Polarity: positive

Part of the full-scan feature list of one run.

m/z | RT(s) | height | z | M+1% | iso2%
101.968 | 829 | 8.7e0 | - | - | -
101.511 | 830 | 1.3e1 | - | - | -
215.895 | 830 | 6.1e0 | - | - | -
178.990 | 830 | 6.1e0 | - | - | -
790.583 | 830 | 1.3e1 | - | - | -
686.518 | 830 | 6.1e0 | - | - | -
101.071 | 831 | 1.9e1 | - | - | -
128.951 | 831 | 6.1e0 | - | - | -
505.267 | 831 | 5.1e0 | - | - | -
286.911 | 831 | 1.1e1 | - | - | -
185.985 | 832 | 9.1e0 | - | - | -
115.971 | 832 | 2.2e1 | - | - | -
156.992 | 832 | 1.3e1 | - | - | -
703.532 | 832 | 8.1e0 | - | - | -
116.972 | 832 | 6.1e0 | - | - | -
102.128 | 833 | 1.2e1 | - | - | -
256.918 | 833 | 9.1e0 | - | - | -
149.023 | 833 | 8.1e0 | - | - | -
174.963 | 833 | 6.1e0 | - | - | -
147.948 | 833 | 1.0e1 | - | - | -
125.974 | 833 | 7.1e0 | - | - | -
101.009 | 834 | 1.0e1 | - | - | -
291.887 | 834 | 5.1e0 | - | - | -
112.124 | 834 | 3.0e0 | - | - | -
144.985 | 834 | 1.2e1 | - | - | -
452.424 | 834 | 1.0e1 | - | - | -
663.467 | 835 | 1.1e1 | - | - | -
215.893 | 835 | 5.1e0 | - | - | -
112.750 | 835 | 3.0e0 | - | - | -
110.018 | 835 | 2.2e1 | - | - | -
153.963 | 835 | 6.1e0 | - | - | -
114.018 | 836 | 1.0e1 | - | - | -
102.034 | 836 | 5.1e0 | - | - | -
394.355 | 837 | 6.1e0 | - | - | -
286.909 | 837 | 1.1e1 | - | - | -
114.520 | 837 | 3.0e0 | - | - | -
702.562 | 838 | 1.6e1 | - | - | -
113.964 | 838 | 1.4e1 | - | - | -
478.440 | 838 | 5.1e0 | - | - | -
153.958 | 838 | 5.1e0 | - | - | -
110.022 | 838 | 1.8e1 | - | - | -
526.433 | 838 | 1.2e1 | - | - | -
313.911 | 838 | 1.1e1 | - | - | -
619.448 | 838 | 9.1e0 | - | - | -
254.917 | 838 | 6.9e0 | - | - | -
115.968 | 839 | 2.6e1 | - | - | -
311.258 | 839 | 5.1e0 | - | - | -
142.991 | 839 | 2.0e1 | - | - | -
138.977 | 840 | 1.3e1 | - | - | -
102.030 | 840 | 6.1e0 | - | - | -
101.075 | 841 | 2.1e1 | - | - | -
145.955 | 841 | 2.9e1 | - | - | -
795.534 | 841 | 9.1e0 | - | - | -
101.013 | 842 | 1.3e1 | - | - | -
167.994 | 842 | 6.1e0 | - | - | -
504.446 | 842 | 4.1e0 | - | - | -
746.565 | 843 | 1.3e1 | - | - | -
183.974 | 843 | 8.1e0 | - | - | -
188.981 | 843 | 4.1e0 | - | - | -
101.966 | 843 | 9.1e0 | - | - | -
663.435 | 843 | 6.1e0 | - | - | -
466.415 | 844 | 1.0e1 | - | - | -
578.573 | 844 | 7.1e0 | - | - | -
618.598 | 844 | 6.1e0 | - | - | -
760.580 | 844 | 6.1e0 | - | - | -
110.020 | 845 | 2.2e1 | - | - | -
258.926 | 845 | 8.1e0 | - | - | -
790.576 | 846 | 1.5e1 | - | - | -
165.994 | 846 | 1.8e1 | - | - | -
751.519 | 846 | 1.2e1 | - | - | -
256.924 | 847 | 1.4e1 | - | - | -
161.977 | 847 | 8.1e0 | - | - | -
101.962 | 847 | 7.1e0 | - | - | -
144.986 | 848 | 1.4e1 | - | - | -
160.990 | 848 | 4.1e0 | - | - | -
186.985 | 849 | 3.3e1 | - | - | -
156.988 | 849 | 1.0e1 | - | - | -
509.388 | 849 | 4.1e0 | - | - | -
337.154 | 849 | 1.0e1 | - | - | -
113.963 | 849 | 1.0e1 | - | - | -
279.234 | 850 | 3.0e1 | - | - | -
101.512 | 850 | 2.0e1 | - | - | -
113.968 | 850 | 1.5e1 | - | - | -
183.968 | 850 | 8.1e0 | - | - | -
478.436 | 850 | 7.1e0 | - | - | -
438.383 | 850 | 8.1e0 | - | - | -
285.902 | 850 | 7.7e0 | - | - | -
146.984 | 851 | 1.5e1 | - | - | -
505.251 | 851 | 2.3e1 | - | - | -
378.347 | 851 | 5.2e0 | - | - | -
271.097 | 852 | 1.3e1 | - | - | -
117.963 | 852 | 1.1e1 | - | - | -
663.446 | 852 | 8.1e0 | - | - | -
138.982 | 852 | 1.4e1 | - | - | -
286.910 | 852 | 1.2e1 | - | - | -
101.010 | 852 | 1.2e1 | - | - | -
609.617 | 852 | 4.1e0 | - | - | -
101.073 | 853 | 2.3e1 | - | - | -
702.537 | 853 | 1.0e1 | - | - | -
478.436 | 853 | 9.1e0 | - | - | -
223.991 | 854 | 3.4e1 | - | - | -
159.971 | 854 | 5.1e0 | - | - | -
182.195 | 854 | 5.1e0 | - | - | -
113.015 | 854 | 2.8e1 | - | - | -
506.258 | 854 | 7.1e0 | - | - | -
102.510 | 854 | 6.1e0 | - | - | -
448.259 | 855 | 3.6e1 | - | - | -
111.984 | 855 | 6.1e0 | - | - | -
284.911 | 856 | 1.9e1 | - | - | -
215.891 | 856 | 6.1e0 | - | - | -
539.187 | 856 | 3.7e1 | - | - | -
187.989 | 856 | 6.1e0 | - | - | -
562.542 | 856 | 4.1e0 | - | - | -
241.891 | 857 | 2.3e1 | - | - | -
526.436 | 857 | 1.4e1 | - | - | -
505.262 | 857 | 2.9e1 | - | - | -
223.988 | 857 | 2.2e1 | - | - | -
594.606 | 857 | 8.1e0 | - | - | -
483.268 | 858 | 1.8e1 | - | - | -
117.962 | 858 | 1.2e1 | - | - | -
270.102 | 858 | 2.6e1 | - | - | -
113.964 | 858 | 1.3e1 | - | - | -
526.424 | 859 | 1.7e1 | - | - | -
103.958 | 859 | 4.1e0 | - | - | -
487.365 | 860 | 1.6e1 | - | - | -
271.098 | 860 | 1.2e1 | - | - | -
142.995 | 860 | 2.3e1 | - | - | -
637.692 | 861 | 4.1e0 | - | - | -
483.281 | 861 | 1.3e1 | - | - | -
494.471 | 861 | 7.5e0 | - | - | -
581.579 | 861 | 6.1e0 | - | - | -
111.981 | 861 | 5.9e0 | - | - | -
484.277 | 862 | 5.1e0 | - | - | -
112.518 | 862 | 3.1e1 | - | - | -
256.927 | 862 | 1.5e1 | - | - | -
639.133 | 862 | 1.4e1 | - | - | -
504.440 | 862 | 1.0e1 | - | - | -
715.200 | 862 | 7.1e0 | - | - | -
454.452 | 862 | 7.1e0 | - | - | -
538.524 | 862 | 6.1e0 | - | - | -
241.890 | 863 | 2.0e1 | - | - | -
165.984 | 863 | 1.2e1 | - | - | -
113.970 | 863 | 1.1e1 | - | - | -
566.546 | 863 | 9.1e0 | - | - | -
102.509 | 863 | 5.1e0 | - | - | -
631.611 | 863 | 3.0e0 | - | - | -
138.980 | 863 | 1.4e1 | - | - | -
466.428 | 864 | 2.3e1 | - | - | -
125.972 | 864 | 1.1e1 | - | - | -
146.959 | 864 | 4.1e0 | - | - | -
140.999 | 864 | 4.3e1 | - | - | -
505.255 | 864 | 2.9e1 | - | - | -
378.363 | 864 | 1.4e1 | - | - | -
438.402 | 864 | 7.4e0 | - | - | -
482.404 | 865 | 1.6e1 | - | - | -
141.985 | 865 | 4.3e1 | - | - | -
145.960 | 865 | 2.4e1 | - | - | -
590.536 | 865 | 6.1e0 | - | - | -
154.968 | 865 | 5.9e0 | - | - | -
466.265 | 866 | 3.4e1 | - | - | -
541.193 | 866 | 2.0e1 | - | - | -
596.606 | 866 | 7.1e0 | - | - | -
245.887 | 866 | 2.4e1 | - | - | -
165.991 | 866 | 1.2e1 | - | - | -
399.311 | 866 | 6.4e0 | - | - | -
658.511 | 867 | 6.1e0 | - | - | -
448.255 | 867 | 3.1e1 | - | - | -
125.971 | 868 | 1.1e1 | - | - | -
140.958 | 868 | 7.1e0 | - | - | -
102.132 | 868 | 1.2e1 | - | - | -
313.914 | 868 | 1.2e1 | - | - | -
149.024 | 868 | 1.0e1 | - | - | -
185.985 | 868 | 7.1e0 | - | - | -
406.306 | 868 | 7.1e0 | - | - | -
113.018 | 869 | 3.6e1 | - | - | -
115.969 | 869 | 2.3e1 | - | - | -
483.278 | 869 | 1.6e1 | - | - | -
101.014 | 869 | 9.1e0 | - | - | -
102.088 | 869 | 6.1e0 | - | - | -
101.972 | 869 | 5.1e0 | - | - | -
539.191 | 869 | 3.4e1 | - | - | -
480.447 | 869 | 7.6e0 | - | - | -
470.483 | 870 | 6.1e0 | - | - | -
103.961 | 870 | 5.1e0 | - | - | -
113.968 | 870 | 1.5e1 | - | - | -
648.647 | 870 | 9.1e0 | - | - | -
506.266 | 870 | 7.1e0 | - | - | -
484.488 | 870 | 7.0e0 | - | - | -
338.340 | 871 | 1.6e1 | - | - | -
512.522 | 871 | 1.0e1 | - | - | -
616.572 | 871 | 6.1e0 | - | - | -
186.984 | 871 | 3.0e1 | - | - | -
284.918 | 871 | 2.4e1 | - | - | -
467.270 | 871 | 2.0e1 | - | - | -
634.609 | 871 | 9.0e0 | - | - | -
618.606 | 871 | 6.1e0 | - | - | -
270.094 | 872 | 2.4e1 | - | - | -
117.959 | 872 | 9.1e0 | - | - | -
536.499 | 872 | 5.1e0 | - | - | -
598.624 | 872 | 5.1e0 | - | - | -
